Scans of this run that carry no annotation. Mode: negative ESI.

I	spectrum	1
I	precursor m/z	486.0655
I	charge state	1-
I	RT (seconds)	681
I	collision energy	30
* mz = 54.0095 | rel_int = 3
* mz = 61.9883 | rel_int = 100
* mz = 79.9576 | rel_int = 4
* mz = 96.9599 | rel_int = 10
* mz = 121.0293 | rel_int = 41
* mz = 225.0553 | rel_int = 5
* mz = 313.0724 | rel_int = 18
* mz = 357.0623 | rel_int = 7
* mz = 401.0877 | rel_int = 25
* mz = 486.0652 | rel_int = 47
$$$$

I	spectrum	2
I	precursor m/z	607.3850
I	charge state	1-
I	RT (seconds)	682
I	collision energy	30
* mz = 55.0822 | rel_int = 8
* mz = 97.0583 | rel_int = 10
* mz = 98.0187 | rel_int = 9
* mz = 103.9440 | rel_int = 9
* mz = 120.0815 | rel_int = 12
* mz = 229.1374 | rel_int = 11
* mz = 473.4154 | rel_int = 10
* mz = 563.2853 | rel_int = 13
* mz = 589.2973 | rel_int = 11
* mz = 607.3880 | rel_int = 100
$$$$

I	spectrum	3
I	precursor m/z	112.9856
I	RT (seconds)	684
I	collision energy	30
* mz = 58.4480 | rel_int = 100
* mz = 59.7123 | rel_int = 96
* mz = 108.7355 | rel_int = 91
$$$$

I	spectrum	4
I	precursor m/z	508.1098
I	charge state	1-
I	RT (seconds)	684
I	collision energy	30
* mz = 60.0118 | rel_int = 2
* mz = 61.9884 | rel_int = 100
* mz = 84.0091 | rel_int = 5
* mz = 110.9897 | rel_int = 2
* mz = 132.0820 | rel_int = 2
* mz = 140.0125 | rel_int = 2
* mz = 219.9413 | rel_int = 2
* mz = 244.2449 | rel_int = 2
* mz = 379.0419 | rel_int = 4
$$$$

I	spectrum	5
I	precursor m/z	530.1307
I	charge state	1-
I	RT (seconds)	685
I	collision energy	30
* mz = 61.9883 | rel_int = 44
* mz = 67.9913 | rel_int = 85
* mz = 79.9573 | rel_int = 14
* mz = 84.0091 | rel_int = 100
* mz = 96.9599 | rel_int = 23
* mz = 178.8327 | rel_int = 12
* mz = 179.8928 | rel_int = 10
* mz = 398.8140 | rel_int = 11
* mz = 406.1125 | rel_int = 11
* mz = 445.2560 | rel_int = 18
$$$$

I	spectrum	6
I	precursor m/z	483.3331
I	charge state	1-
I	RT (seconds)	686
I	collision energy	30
* mz = 67.9379 | rel_int = 14
* mz = 67.9419 | rel_int = 14
* mz = 73.0293 | rel_int = 6
* mz = 121.0611 | rel_int = 4
* mz = 255.2340 | rel_int = 9
* mz = 483.3372 | rel_int = 100
$$$$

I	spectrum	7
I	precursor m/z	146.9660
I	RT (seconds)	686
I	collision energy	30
* mz = 58.9591 | rel_int = 2
* mz = 61.9884 | rel_int = 100
* mz = 67.9662 | rel_int = 9
* mz = 87.9252 | rel_int = 4
* mz = 90.9334 | rel_int = 2
* mz = 102.9488 | rel_int = 10
* mz = 123.9463 | rel_int = 2
* mz = 139.9159 | rel_int = 1
* mz = 146.9662 | rel_int = 1
$$$$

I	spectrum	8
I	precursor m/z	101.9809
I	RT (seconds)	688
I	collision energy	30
* mz = 60.1490 | rel_int = 100
* mz = 62.1744 | rel_int = 85
* mz = 65.1929 | rel_int = 91
* mz = 75.7839 | rel_int = 94
* mz = 76.0850 | rel_int = 84
* mz = 78.0125 | rel_int = 76
* mz = 81.3316 | rel_int = 91
* mz = 96.7224 | rel_int = 90
$$$$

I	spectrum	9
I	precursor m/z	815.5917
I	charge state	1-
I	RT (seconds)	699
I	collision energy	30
* mz = 407.2796 | rel_int = 100
* mz = 408.2831 | rel_int = 14
* mz = 815.5909 | rel_int = 4
$$$$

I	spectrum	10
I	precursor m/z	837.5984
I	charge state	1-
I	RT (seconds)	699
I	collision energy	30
* mz = 93.0652 | rel_int = 6
* mz = 159.0355 | rel_int = 2
* mz = 275.2106 | rel_int = 2
* mz = 363.2903 | rel_int = 3
* mz = 407.2797 | rel_int = 82
* mz = 408.2823 | rel_int = 14
* mz = 447.2698 | rel_int = 3
* mz = 657.1317 | rel_int = 2
* mz = 837.5974 | rel_int = 100
$$$$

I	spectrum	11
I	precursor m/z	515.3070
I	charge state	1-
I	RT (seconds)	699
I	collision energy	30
* mz = 59.0138 | rel_int = 1
* mz = 61.9881 | rel_int = 2
* mz = 68.0884 | rel_int = 6
* mz = 96.9599 | rel_int = 20
* mz = 98.9559 | rel_int = 9
* mz = 98.9620 | rel_int = 1
* mz = 447.2729 | rel_int = 2
* mz = 448.2738 | rel_int = 4
* mz = 469.2062 | rel_int = 1
* mz = 515.3028 | rel_int = 100
$$$$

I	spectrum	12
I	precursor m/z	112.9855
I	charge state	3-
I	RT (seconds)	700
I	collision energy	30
* mz = 65.9579 | rel_int = 78
* mz = 96.0959 | rel_int = 72
* mz = 106.5282 | rel_int = 80
* mz = 200.2835 | rel_int = 77
* mz = 254.4510 | rel_int = 89
* mz = 316.6999 | rel_int = 100
$$$$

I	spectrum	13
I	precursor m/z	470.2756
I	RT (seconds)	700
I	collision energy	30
* mz = 61.9883 | rel_int = 95
* mz = 96.9600 | rel_int = 100
* mz = 170.0959 | rel_int = 3
$$$$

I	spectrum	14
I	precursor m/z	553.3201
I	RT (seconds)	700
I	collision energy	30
* mz = 96.9599 | rel_int = 5
* mz = 507.2044 | rel_int = 1
* mz = 553.3204 | rel_int = 100
$$$$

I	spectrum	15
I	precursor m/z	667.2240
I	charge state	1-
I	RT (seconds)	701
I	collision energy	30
* mz = 248.0487 | rel_int = 92
* mz = 255.9010 | rel_int = 90
* mz = 336.2661 | rel_int = 92
* mz = 471.0027 | rel_int = 100
$$$$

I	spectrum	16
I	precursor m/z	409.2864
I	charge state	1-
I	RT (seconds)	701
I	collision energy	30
* mz = 68.0995 | rel_int = 4
* mz = 96.9594 | rel_int = 1
* mz = 154.1165 | rel_int = 1
* mz = 312.7947 | rel_int = 1
* mz = 345.2714 | rel_int = 2
* mz = 360.3655 | rel_int = 1
* mz = 365.2331 | rel_int = 1
* mz = 365.2979 | rel_int = 1
* mz = 391.2762 | rel_int = 1
* mz = 409.2865 | rel_int = 100
$$$$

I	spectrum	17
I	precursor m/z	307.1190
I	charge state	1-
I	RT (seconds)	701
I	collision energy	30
* mz = 69.0537 | rel_int = 48
* mz = 195.0658 | rel_int = 21
* mz = 218.0588 | rel_int = 20
* mz = 219.0666 | rel_int = 61
* mz = 233.0819 | rel_int = 69
* mz = 248.1064 | rel_int = 52
* mz = 263.1285 | rel_int = 41
* mz = 289.1124 | rel_int = 17
* mz = 292.0946 | rel_int = 45
* mz = 307.1208 | rel_int = 100
$$$$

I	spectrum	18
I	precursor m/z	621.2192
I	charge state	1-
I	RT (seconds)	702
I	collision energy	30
* mz = 78.9590 | rel_int = 10
* mz = 121.0293 | rel_int = 100
* mz = 124.0766 | rel_int = 21
* mz = 255.1501 | rel_int = 17
* mz = 259.1450 | rel_int = 11
* mz = 287.1409 | rel_int = 13
* mz = 303.1363 | rel_int = 10
* mz = 321.1461 | rel_int = 40
* mz = 553.3190 | rel_int = 34
* mz = 559.2901 | rel_int = 23
$$$$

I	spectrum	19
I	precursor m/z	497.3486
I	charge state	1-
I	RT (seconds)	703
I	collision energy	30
* mz = 96.9599 | rel_int = 41
* mz = 399.4511 | rel_int = 12
* mz = 451.3065 | rel_int = 18
* mz = 453.2733 | rel_int = 12
* mz = 497.3548 | rel_int = 100
$$$$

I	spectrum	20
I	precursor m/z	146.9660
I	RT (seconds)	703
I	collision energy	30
* mz = 58.9588 | rel_int = 3
* mz = 61.9883 | rel_int = 100
* mz = 87.9251 | rel_int = 10
* mz = 102.9486 | rel_int = 28
* mz = 105.9358 | rel_int = 1
* mz = 123.9463 | rel_int = 5
$$$$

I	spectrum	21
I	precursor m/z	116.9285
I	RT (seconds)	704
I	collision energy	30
* mz = 55.5485 | rel_int = 45
* mz = 60.6758 | rel_int = 47
* mz = 69.2238 | rel_int = 68
* mz = 69.2272 | rel_int = 100
* mz = 85.6840 | rel_int = 43
* mz = 94.0500 | rel_int = 42
* mz = 97.4421 | rel_int = 64
* mz = 102.5044 | rel_int = 46
$$$$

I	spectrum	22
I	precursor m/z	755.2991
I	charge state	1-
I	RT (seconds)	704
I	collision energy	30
* mz = 87.1029 | rel_int = 53
* mz = 121.0293 | rel_int = 100
* mz = 302.8369 | rel_int = 56
* mz = 380.0791 | rel_int = 59
$$$$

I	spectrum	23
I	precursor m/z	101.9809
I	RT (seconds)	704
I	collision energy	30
* mz = 52.5886 | rel_int = 98
* mz = 60.3840 | rel_int = 100
* mz = 70.6245 | rel_int = 92
* mz = 70.6283 | rel_int = 98
* mz = 70.8588 | rel_int = 88
* mz = 76.8135 | rel_int = 99
$$$$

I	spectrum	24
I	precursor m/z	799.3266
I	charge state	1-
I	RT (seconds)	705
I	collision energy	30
* mz = 67.9088 | rel_int = 100
* mz = 121.0290 | rel_int = 20
* mz = 142.9085 | rel_int = 13
* mz = 635.5930 | rel_int = 13
* mz = 772.3014 | rel_int = 14
$$$$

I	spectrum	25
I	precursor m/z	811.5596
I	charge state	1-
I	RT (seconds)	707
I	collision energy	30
* mz = 343.2641 | rel_int = 1
* mz = 379.2851 | rel_int = 1
* mz = 405.2641 | rel_int = 100
* mz = 406.2673 | rel_int = 15
* mz = 811.5590 | rel_int = 1
$$$$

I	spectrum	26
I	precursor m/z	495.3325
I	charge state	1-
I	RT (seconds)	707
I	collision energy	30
* mz = 55.0393 | rel_int = 8
* mz = 67.9807 | rel_int = 43
* mz = 89.0243 | rel_int = 62
* mz = 96.9599 | rel_int = 10
* mz = 98.1155 | rel_int = 7
* mz = 261.1519 | rel_int = 6
* mz = 449.1550 | rel_int = 8
* mz = 449.3206 | rel_int = 8
* mz = 495.3375 | rel_int = 100
$$$$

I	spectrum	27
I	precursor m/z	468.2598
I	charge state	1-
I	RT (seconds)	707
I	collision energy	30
* mz = 61.9883 | rel_int = 100
* mz = 79.9574 | rel_int = 3
* mz = 96.9598 | rel_int = 1
* mz = 124.0073 | rel_int = 2
$$$$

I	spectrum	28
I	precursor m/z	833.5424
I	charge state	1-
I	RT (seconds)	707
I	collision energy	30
* mz = 68.0522 | rel_int = 8
* mz = 343.2651 | rel_int = 4
* mz = 379.2879 | rel_int = 2
* mz = 405.2085 | rel_int = 2
* mz = 405.2644 | rel_int = 79
* mz = 406.2685 | rel_int = 14
* mz = 427.2093 | rel_int = 12
* mz = 445.2589 | rel_int = 2
* mz = 772.6512 | rel_int = 2
* mz = 833.5426 | rel_int = 100
$$$$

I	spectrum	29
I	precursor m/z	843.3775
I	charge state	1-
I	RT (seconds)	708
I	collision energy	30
* mz = 67.9222 | rel_int = 100
* mz = 242.7729 | rel_int = 14
* mz = 349.0096 | rel_int = 13
* mz = 405.2625 | rel_int = 16
* mz = 406.2691 | rel_int = 15
* mz = 545.1546 | rel_int = 15
* mz = 588.9744 | rel_int = 13
* mz = 767.5599 | rel_int = 14
* mz = 772.5765 | rel_int = 18
* mz = 819.4689 | rel_int = 14
$$$$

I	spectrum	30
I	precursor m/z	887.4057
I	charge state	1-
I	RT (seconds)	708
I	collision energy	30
* mz = 67.9028 | rel_int = 46
* mz = 67.9068 | rel_int = 100
* mz = 127.9397 | rel_int = 18
* mz = 333.1891 | rel_int = 18
* mz = 375.6820 | rel_int = 20
* mz = 459.0201 | rel_int = 19
* mz = 742.4905 | rel_int = 18
* mz = 772.6282 | rel_int = 19
* mz = 806.0185 | rel_int = 22
* mz = 822.3988 | rel_int = 21
$$$$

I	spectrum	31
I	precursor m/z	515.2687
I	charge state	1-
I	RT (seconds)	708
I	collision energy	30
* mz = 61.9883 | rel_int = 14
* mz = 67.0869 | rel_int = 14
* mz = 67.9180 | rel_int = 56
* mz = 67.9222 | rel_int = 62
* mz = 96.9599 | rel_int = 100
* mz = 155.9887 | rel_int = 12
* mz = 426.6523 | rel_int = 16
* mz = 480.9008 | rel_int = 17
$$$$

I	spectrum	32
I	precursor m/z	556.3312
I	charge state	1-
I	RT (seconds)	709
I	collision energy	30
* mz = 61.9288 | rel_int = 1
* mz = 79.9573 | rel_int = 1
* mz = 106.9805 | rel_int = 1
* mz = 139.0841 | rel_int = 1
* mz = 556.3315 | rel_int = 100
$$$$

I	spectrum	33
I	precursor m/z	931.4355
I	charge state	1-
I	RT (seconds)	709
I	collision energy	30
* mz = 69.9844 | rel_int = 92
* mz = 84.0137 | rel_int = 76
* mz = 90.0543 | rel_int = 88
* mz = 610.1870 | rel_int = 100
* mz = 771.8561 | rel_int = 89
$$$$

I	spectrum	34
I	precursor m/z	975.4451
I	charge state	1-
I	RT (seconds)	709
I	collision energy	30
* mz = 76.8904 | rel_int = 67
* mz = 82.9917 | rel_int = 70
* mz = 121.0295 | rel_int = 80
* mz = 210.9577 | rel_int = 72
* mz = 401.2203 | rel_int = 75
* mz = 772.5995 | rel_int = 100
$$$$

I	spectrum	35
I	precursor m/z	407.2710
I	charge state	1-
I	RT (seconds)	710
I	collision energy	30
* mz = 343.2622 | rel_int = 1
* mz = 345.2734 | rel_int = 1
* mz = 371.2560 | rel_int = 1
* mz = 389.2691 | rel_int = 4
* mz = 407.2753 | rel_int = 100
$$$$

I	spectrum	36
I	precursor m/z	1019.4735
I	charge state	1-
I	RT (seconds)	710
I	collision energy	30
* mz = 121.0295 | rel_int = 85
* mz = 234.1994 | rel_int = 88
* mz = 768.1615 | rel_int = 82
* mz = 771.7334 | rel_int = 100
$$$$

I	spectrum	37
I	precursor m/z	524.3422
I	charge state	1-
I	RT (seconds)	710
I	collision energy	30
* mz = 96.9603 | rel_int = 7
* mz = 117.0507 | rel_int = 6
* mz = 127.0323 | rel_int = 8
* mz = 134.0063 | rel_int = 7
* mz = 434.9382 | rel_int = 7
* mz = 437.3085 | rel_int = 71
* mz = 438.3147 | rel_int = 10
* mz = 524.3428 | rel_int = 100
$$$$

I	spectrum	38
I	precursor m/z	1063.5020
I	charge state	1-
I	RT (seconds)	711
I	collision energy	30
* mz = 78.9309 | rel_int = 87
* mz = 322.0456 | rel_int = 76
* mz = 408.0865 | rel_int = 90
* mz = 638.3917 | rel_int = 89
* mz = 689.3276 | rel_int = 100
* mz = 705.1952 | rel_int = 99
* mz = 772.1608 | rel_int = 98
* mz = 974.2942 | rel_int = 85
$$$$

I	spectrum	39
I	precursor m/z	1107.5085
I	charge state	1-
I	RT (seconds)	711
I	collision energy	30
* mz = 96.8828 | rel_int = 66
* mz = 153.9792 | rel_int = 64
* mz = 177.1546 | rel_int = 75
* mz = 265.8286 | rel_int = 76
* mz = 438.1630 | rel_int = 85
* mz = 461.8308 | rel_int = 75
* mz = 559.7480 | rel_int = 80
* mz = 919.6641 | rel_int = 83
* mz = 1107.5232 | rel_int = 100
$$$$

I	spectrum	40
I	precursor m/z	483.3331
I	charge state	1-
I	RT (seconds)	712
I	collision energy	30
* mz = 58.9957 | rel_int = 26
* mz = 96.9595 | rel_int = 23
* mz = 108.0807 | rel_int = 30
* mz = 147.8286 | rel_int = 30
* mz = 229.2431 | rel_int = 26
* mz = 255.2336 | rel_int = 88
* mz = 465.2866 | rel_int = 40
* mz = 483.3361 | rel_int = 100
$$$$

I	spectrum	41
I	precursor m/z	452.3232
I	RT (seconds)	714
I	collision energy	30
* mz = 91.0033 | rel_int = 3
* mz = 239.2225 | rel_int = 2
* mz = 362.2903 | rel_int = 13
* mz = 405.1454 | rel_int = 3
* mz = 405.2672 | rel_int = 4
* mz = 406.2677 | rel_int = 100
* mz = 406.3215 | rel_int = 5
* mz = 407.2787 | rel_int = 43
* mz = 425.2922 | rel_int = 7
* mz = 452.3219 | rel_int = 11
$$$$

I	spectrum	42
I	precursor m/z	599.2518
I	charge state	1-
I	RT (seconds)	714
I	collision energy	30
* mz = 214.1241 | rel_int = 14
* mz = 229.0993 | rel_int = 12
* mz = 241.0986 | rel_int = 16
* mz = 242.1070 | rel_int = 9
* mz = 253.1350 | rel_int = 4
* mz = 257.1294 | rel_int = 54
* mz = 301.1194 | rel_int = 100
* mz = 302.1211 | rel_int = 10
* mz = 389.0813 | rel_int = 4
* mz = 499.1522 | rel_int = 4
$$$$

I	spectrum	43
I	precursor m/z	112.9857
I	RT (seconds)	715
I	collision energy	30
* mz = 53.1645 | rel_int = 100
* mz = 79.2895 | rel_int = 99
* mz = 103.6350 | rel_int = 96
$$$$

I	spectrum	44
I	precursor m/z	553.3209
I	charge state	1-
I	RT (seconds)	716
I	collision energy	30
* mz = 79.9573 | rel_int = 2
* mz = 96.9597 | rel_int = 2
* mz = 246.8198 | rel_int = 1
* mz = 277.1278 | rel_int = 1
* mz = 368.7077 | rel_int = 1
* mz = 379.7716 | rel_int = 1
* mz = 443.8970 | rel_int = 1
* mz = 517.3945 | rel_int = 1
* mz = 553.3209 | rel_int = 100
$$$$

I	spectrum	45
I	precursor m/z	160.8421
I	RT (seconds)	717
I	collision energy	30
* mz = 73.0293 | rel_int = 7
* mz = 101.0243 | rel_int = 3
* mz = 108.1267 | rel_int = 3
* mz = 160.8420 | rel_int = 100
$$$$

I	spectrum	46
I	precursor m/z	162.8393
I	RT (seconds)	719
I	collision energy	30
* mz = 61.9881 | rel_int = 5
* mz = 102.9230 | rel_int = 2
* mz = 118.0066 | rel_int = 3
* mz = 119.0498 | rel_int = 3
* mz = 162.8392 | rel_int = 100
$$$$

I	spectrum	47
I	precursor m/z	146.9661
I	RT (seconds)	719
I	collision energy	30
* mz = 58.9590 | rel_int = 4
* mz = 61.9884 | rel_int = 100
* mz = 87.9253 | rel_int = 8
* mz = 90.9335 | rel_int = 2
* mz = 102.9488 | rel_int = 21
* mz = 105.9358 | rel_int = 1
* mz = 123.9464 | rel_int = 4
* mz = 146.9664 | rel_int = 1
$$$$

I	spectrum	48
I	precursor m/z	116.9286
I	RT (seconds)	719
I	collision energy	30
* mz = 51.0035 | rel_int = 100
* mz = 68.6535 | rel_int = 95
$$$$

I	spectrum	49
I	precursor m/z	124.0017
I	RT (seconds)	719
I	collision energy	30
* mz = 67.4439 | rel_int = 14
* mz = 68.0248 | rel_int = 100
* mz = 77.5357 | rel_int = 15
* mz = 77.7470 | rel_int = 15
* mz = 97.4415 | rel_int = 34
$$$$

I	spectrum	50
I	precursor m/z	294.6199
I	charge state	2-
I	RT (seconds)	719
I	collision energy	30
* mz = 79.9574 | rel_int = 28
* mz = 149.0605 | rel_int = 7
* mz = 150.0644 | rel_int = 1
* mz = 165.0554 | rel_int = 2
* mz = 229.0178 | rel_int = 12
* mz = 291.1674 | rel_int = 1
* mz = 294.6194 | rel_int = 100
* mz = 360.2215 | rel_int = 30
* mz = 361.2248 | rel_int = 4
* mz = 533.7596 | rel_int = 1
$$$$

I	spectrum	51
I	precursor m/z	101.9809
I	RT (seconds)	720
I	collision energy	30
* mz = 50.7167 | rel_int = 42
* mz = 64.8482 | rel_int = 39
* mz = 67.7443 | rel_int = 36
* mz = 69.5381 | rel_int = 100
* mz = 72.3630 | rel_int = 38
* mz = 73.1553 | rel_int = 35
* mz = 78.9570 | rel_int = 36
* mz = 97.4370 | rel_int = 43
$$$$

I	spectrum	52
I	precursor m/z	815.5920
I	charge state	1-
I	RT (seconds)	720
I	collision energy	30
* mz = 150.8061 | rel_int = 1
* mz = 407.2799 | rel_int = 100
* mz = 408.2849 | rel_int = 14
* mz = 425.2909 | rel_int = 49
* mz = 426.2940 | rel_int = 8
* mz = 718.1863 | rel_int = 1
* mz = 815.5904 | rel_int = 20
$$$$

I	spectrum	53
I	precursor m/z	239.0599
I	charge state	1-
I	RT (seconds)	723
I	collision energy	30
* mz = 74.9908 | rel_int = 1
* mz = 91.0219 | rel_int = 8
* mz = 223.0283 | rel_int = 100
* mz = 224.0287 | rel_int = 6
$$$$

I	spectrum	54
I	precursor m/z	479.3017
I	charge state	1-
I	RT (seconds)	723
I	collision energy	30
* mz = 96.9598 | rel_int = 100
* mz = 143.8501 | rel_int = 32
* mz = 145.0625 | rel_int = 35
* mz = 160.0134 | rel_int = 33
* mz = 182.0550 | rel_int = 32
* mz = 275.7162 | rel_int = 33
* mz = 359.1459 | rel_int = 37
* mz = 363.6718 | rel_int = 34
$$$$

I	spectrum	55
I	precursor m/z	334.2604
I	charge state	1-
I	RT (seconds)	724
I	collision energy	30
* mz = 53.7611 | rel_int = 65
* mz = 54.8825 | rel_int = 74
* mz = 56.1486 | rel_int = 67
* mz = 70.6306 | rel_int = 100
* mz = 75.5907 | rel_int = 73
* mz = 88.1542 | rel_int = 69
* mz = 118.8830 | rel_int = 83
* mz = 163.4294 | rel_int = 77
* mz = 166.4197 | rel_int = 77
* mz = 171.8181 | rel_int = 89
$$$$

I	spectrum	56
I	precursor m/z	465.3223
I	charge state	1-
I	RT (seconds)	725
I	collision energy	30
* mz = 67.9329 | rel_int = 5
* mz = 73.0295 | rel_int = 34
* mz = 96.9600 | rel_int = 39
* mz = 99.0451 | rel_int = 1
* mz = 327.2347 | rel_int = 2
* mz = 329.2500 | rel_int = 2
* mz = 347.2579 | rel_int = 3
* mz = 401.3102 | rel_int = 2
* mz = 421.2976 | rel_int = 2
* mz = 465.3173 | rel_int = 100
$$$$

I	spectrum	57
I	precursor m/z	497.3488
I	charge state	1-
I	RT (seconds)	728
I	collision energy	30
* mz = 66.9252 | rel_int = 8
* mz = 68.0691 | rel_int = 47
* mz = 96.9598 | rel_int = 49
* mz = 206.1492 | rel_int = 7
* mz = 318.8465 | rel_int = 8
* mz = 497.3514 | rel_int = 100
$$$$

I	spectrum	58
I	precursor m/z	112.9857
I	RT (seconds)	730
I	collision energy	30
* mz = 63.8058 | rel_int = 66
* mz = 84.5420 | rel_int = 71
* mz = 97.4418 | rel_int = 100
$$$$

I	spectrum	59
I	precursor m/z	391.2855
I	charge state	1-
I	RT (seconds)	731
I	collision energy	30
* mz = 391.1791 | rel_int = 1
* mz = 391.2852 | rel_int = 100
* mz = 391.3918 | rel_int = 1
$$$$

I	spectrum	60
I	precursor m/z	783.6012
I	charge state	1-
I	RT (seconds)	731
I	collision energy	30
* mz = 391.2849 | rel_int = 100
* mz = 392.2887 | rel_int = 13
* mz = 783.6035 | rel_int = 1
$$$$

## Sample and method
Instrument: Thermo Scientific Q Exactive Plus
Repository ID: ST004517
